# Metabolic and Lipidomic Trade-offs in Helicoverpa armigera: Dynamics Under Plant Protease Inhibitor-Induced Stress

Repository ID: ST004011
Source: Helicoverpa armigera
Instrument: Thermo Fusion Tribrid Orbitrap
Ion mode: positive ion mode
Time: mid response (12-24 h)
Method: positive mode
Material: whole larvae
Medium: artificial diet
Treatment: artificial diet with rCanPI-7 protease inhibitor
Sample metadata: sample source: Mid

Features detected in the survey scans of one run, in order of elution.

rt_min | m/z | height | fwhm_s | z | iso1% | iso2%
4.36 | 295.261 | 4.5e4 | 29 | - | - | -
4.39 | 380.347 | 6.1e5 | 9 | 1 | 22 | -
4.39 | 482.402 | 4.9e5 | 18 | 1 | 28 | 4
4.39 | 424.373 | 1.5e5 | 11 | 1 | 26 | -
4.39 | 321.277 | 5.8e4 | 14 | - | - | -
4.39 | 303.266 | 5.2e4 | 14 | - | - | -
4.39 | 379.270 | 5.1e4 | 23 | - | - | -
4.39 | 367.366 | 4.8e4 | 22 | - | - | -
4.39 | 323.256 | 4.8e4 | 14 | - | - | -
4.39 | 358.386 | 4.1e4 | 9 | - | - | -
4.42 | 359.363 | 1.1e5 | 14 | - | - | -
4.42 | 466.371 | 7.8e4 | 14 | - | - | -
4.42 | 437.338 | 6.6e4 | 13 | - | - | -
4.42 | 359.355 | 6.0e4 | 9 | - | - | -
4.42 | 383.328 | 5.8e4 | 14 | - | - | -
4.42 | 864.626 | 5.7e4 | 22 | 1 | 69 | -
4.42 | 560.868 | 4.7e4 | 38 | - | - | -
4.42 | 417.258 | 4.5e4 | 14 | - | - | -
4.45 | 438.376 | 4.3e5 | 16 | 1 | 25 | -
4.45 | 408.290 | 3.2e5 | 14 | 1 | 28 | -
4.45 | 344.313 | 1.2e5 | 14 | - | - | -
4.45 | 366.295 | 1.1e5 | 13 | 1 | 23 | -
4.45 | 483.341 | 8.4e4 | 14 | 1 | 35 | -
4.45 | 401.338 | 6.7e4 | 16 | - | - | -
4.45 | 495.341 | 5.6e4 | 11 | - | - | -
4.45 | 298.272 | 5.5e4 | 13 | - | - | -
4.45 | 466.326 | 4.9e4 | 13 | - | - | -
4.48 | 422.345 | 5.0e4 | 20 | - | - | -
4.51 | 623.345 | 1.0e5 | 22 | 1 | 30 | -
4.51 | 498.412 | 6.9e4 | 14 | - | - | -
4.54 | 440.370 | 7.0e4 | 31 | - | - | -
4.57 | 393.237 | 3.2e5 | 29 | 1 | 24 | 8
4.57 | 861.543 | 2.3e5 | 31 | 1 | 71 | 24
4.57 | 394.350 | 1.8e5 | 20 | 1 | 30 | -
4.63 | 746.479 | 1.3e5 | 16 | 1 | 49 | -
4.63 | 846.544 | 1.1e5 | 22 | - | - | -
4.63 | 751.434 | 1.1e5 | 16 | 1 | 55 | -
4.63 | 372.308 | 8.8e4 | 14 | - | - | -
4.63 | 511.314 | 8.7e4 | 14 | 1 | 24 | -
4.63 | 510.278 | 6.6e4 | 68 | - | - | -
4.63 | 701.456 | 5.2e4 | 36 | - | - | -
4.66 | 481.362 | 2.5e5 | 13 | 1 | 34 | -
4.66 | 423.359 | 1.4e5 | 11 | 1 | 42 | -
4.66 | 445.250 | 1.2e5 | 13 | 1 | 34 | -
4.66 | 349.211 | 7.7e4 | 29 | 1 | 23 | -
4.66 | 507.290 | 4.8e4 | 16 | - | - | -
4.66 | 696.500 | 4.8e4 | 34 | - | - | -
4.66 | 441.369 | 4.6e4 | 11 | - | - | -
4.66 | 504.438 | 4.4e4 | 13 | 1 | 35 | -
4.66 | 417.295 | 4.4e4 | 31 | - | - | -
4.69 | 293.245 | 9.2e5 | 13 | 1 | 21 | -
4.69 | 333.238 | 5.0e5 | 29 | 1 | 24 | -
4.69 | 356.313 | 2.2e5 | 23 | 1 | 23 | -
4.69 | 427.300 | 1.7e5 | 11 | - | - | -
4.69 | 261.219 | 1.6e5 | 16 | 1 | 26 | -
4.69 | 328.282 | 1.5e5 | 18 | 1 | 21 | -
4.69 | 575.255 | 1.3e5 | 11 | 1 | 40 | -
4.69 | 328.355 | 1.1e5 | 16 | 1 | 19 | -
4.69 | 986.593 | 8.7e4 | 13 | 1 | 75 | -
4.69 | 425.296 | 7.9e4 | 14 | - | - | -
4.69 | 629.435 | 7.6e4 | 14 | 1 | 37 | -
4.69 | 645.430 | 5.8e4 | 14 | - | - | -
4.69 | 350.324 | 5.6e4 | 23 | - | - | -
4.69 | 312.360 | 4.8e4 | 16 | - | - | -
4.72 | 300.287 | 6.9e5 | 11 | 1 | 20 | -
4.72 | 828.533 | 2.0e5 | 38 | - | - | -
4.72 | 847.547 | 6.5e4 | 22 | - | - | -
4.72 | 322.269 | 6.3e4 | 13 | - | - | -
4.75 | 314.340 | 9.8e5 | 14 | 1 | 21 | -
4.75 | 677.398 | 7.9e4 | 11 | 1 | 51 | -
4.75 | 655.416 | 6.1e4 | 9 | 1 | 38 | -
4.78 | 355.366 | 1.9e5 | 18 | 1 | 23 | -
4.78 | 821.512 | 1.1e5 | 11 | 1 | 55 | 20
4.78 | 315.239 | 8.6e4 | 7 | - | - | -
4.78 | 315.260 | 7.0e4 | 13 | - | - | -
4.78 | 750.311 | 5.1e4 | 36 | - | - | -
4.78 | 601.468 | 4.5e4 | 80 | - | - | -
4.78 | 377.347 | 4.2e4 | 13 | - | - | -
4.81 | 353.206 | 4.9e5 | 13 | 1 | 23 | 9
4.81 | 810.523 | 4.7e5 | 31 | - | - | -
4.81 | 332.277 | 4.0e5 | 14 | 1 | 21 | -
4.81 | 301.235 | 3.2e5 | 14 | 1 | 20 | -
4.81 | 241.178 | 3.2e5 | 14 | 1 | 12 | -
4.81 | 359.288 | 9.9e4 | 13 | 1 | 24 | -
4.81 | 594.360 | 9.6e4 | 11 | 1 | 27 | -
4.81 | 651.476 | 9.3e4 | 9 | 1 | 47 | -
4.81 | 524.344 | 7.6e4 | 16 | - | - | -
4.81 | 335.340 | 6.6e4 | 22 | - | - | -
4.81 | 370.402 | 4.3e4 | 20 | - | - | -
4.84 | 346.293 | 9.1e4 | 14 | - | - | -
4.84 | 315.240 | 8.0e4 | 14 | - | - | -
4.84 | 1163.694 | 6.8e4 | 11 | 1 | 78 | -
4.84 | 524.349 | 5.2e4 | 14 | - | - | -
4.90 | 681.338 | 4.6e5 | 9 | 1 | 36 | 6
4.90 | 973.527 | 2.4e5 | 9 | 1 | 57 | -
4.90 | 430.386 | 9.9e4 | 11 | - | - | -
4.90 | 529.914 | 5.6e4 | 11 | 2 | 52 | -
4.90 | 1143.562 | 5.4e4 | 7 | 1 | 61 | -
4.90 | 1013.558 | 4.8e4 | 7 | - | - | -
4.90 | 698.388 | 4.8e4 | 13 | - | - | -
